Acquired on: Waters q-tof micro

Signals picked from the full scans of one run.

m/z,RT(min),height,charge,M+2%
919.717,7.89,2.7e4,1,-
898.786,7.90,9.6e4,1,-
939.814,7.90,1.9e4,1,-
903.742,7.90,3.1e4,1,-
877.727,7.91,1.2e4,1,-
916.817,7.95,1.8e4,-,-
880.747,7.96,3.0e4,1,-
369.352,7.96,2.9e4,1,5
853.726,7.96,7.2e4,1,18
869.700,7.96,3.0e4,1,26
848.771,7.97,3.7e5,1,21
889.798,7.97,3.3e4,1,25
876.795,7.98,6.9e4,1,11
900.802,7.98,1.1e5,1,38
827.711,7.98,4.3e4,1,17
864.786,7.98,1.2e4,1,8
822.755,7.98,2.5e5,1,18
874.786,7.99,2.5e5,1,-
843.685,7.99,1.8e4,1,-
879.742,7.99,4.6e4,-,-
915.813,7.99,2.6e4,-,-
801.695,7.99,1.2e4,1,21
796.739,8.00,6.7e4,1,16
895.716,8.00,2.6e4,1,26
905.758,8.03,2.6e4,1,-
921.731,8.04,1.7e4,1,-
941.829,8.04,1.3e4,1,27
924.800,8.05,1.4e4,1,-
957.789,8.06,1.2e4,1,29
952.832,8.07,3.4e4,1,40
947.746,8.08,1.8e4,-,-
926.817,8.08,6.8e4,1,-
931.773,8.08,2.5e4,1,22
888.801,8.08,2.5e4,-,-
967.844,8.09,1.3e4,1,25
862.785,8.10,4.4e4,1,-
867.742,8.10,1.4e4,1,-
836.770,8.11,3.0e4,1,21
1012.865,8.13,1.8e4,1,23
923.745,8.19,3.0e4,1,28
907.772,8.19,4.1e4,1,26
943.843,8.20,2.9e4,1,25
930.841,8.20,2.6e4,1,-
902.816,8.21,2.8e5,1,35
881.756,8.22,8.1e4,1,20
917.827,8.22,5.7e4,1,22
876.800,8.22,7.6e5,1,21
897.730,8.22,4.6e4,1,-
871.714,8.24,3.3e4,1,26
850.785,8.24,6.2e5,1,18
891.812,8.24,4.6e4,1,21
855.740,8.25,7.1e4,1,18
824.769,8.26,2.2e5,1,17
845.698,8.26,1.4e4,1,20
866.801,8.26,1.2e4,1,-
829.724,8.27,4.1e4,1,17
369.351,8.28,8.1e4,1,4
928.831,8.28,4.8e4,1,-
933.787,8.29,1.4e4,1,-
954.847,8.32,2.5e4,1,34
916.831,8.32,1.5e4,-,-
890.816,8.33,3.4e4,-,-
895.772,8.34,1.3e4,1,-
865.799,8.35,1.8e4,-,-
864.800,8.36,2.8e4,-,-
838.786,8.38,1.2e4,1,13
935.804,8.43,1.8e4,1,26
951.777,8.43,1.4e4,1,31
930.848,8.44,5.2e4,1,-
909.788,8.45,4.4e4,1,24
925.762,8.45,3.4e4,1,27
956.864,8.45,1.3e4,1,56
904.832,8.45,2.1e5,1,28
945.858,8.45,2.5e4,1,24
878.816,8.48,3.2e5,1,21
883.772,8.48,5.5e4,1,20
899.746,8.48,4.1e4,1,24
919.844,8.48,3.4e4,1,23
852.801,8.50,1.6e5,1,19
893.828,8.50,2.0e4,1,23
857.757,8.50,3.2e4,1,18
873.731,8.50,2.3e4,1,26
862.820,8.55,1.2e4,1,-
836.805,8.57,2.7e4,1,23
841.760,8.57,2.3e4,1,19
857.738,8.57,1.4e4,-,-
563.539,8.57,1.2e4,1,-
369.351,8.58,1.6e4,1,5
892.833,8.58,1.2e4,-,-
537.523,8.59,1.9e4,1,8
810.790,8.59,1.5e4,1,17
815.744,8.60,1.8e4,1,18
958.879,8.65,1.5e4,1,41
932.863,8.66,3.4e4,1,28
953.792,8.66,1.3e4,1,32
937.818,8.67,1.5e4,1,24
927.777,8.69,1.8e4,1,31
906.847,8.70,5.3e4,1,23
911.803,8.70,2.0e4,1,21
885.788,8.71,1.9e4,1,22
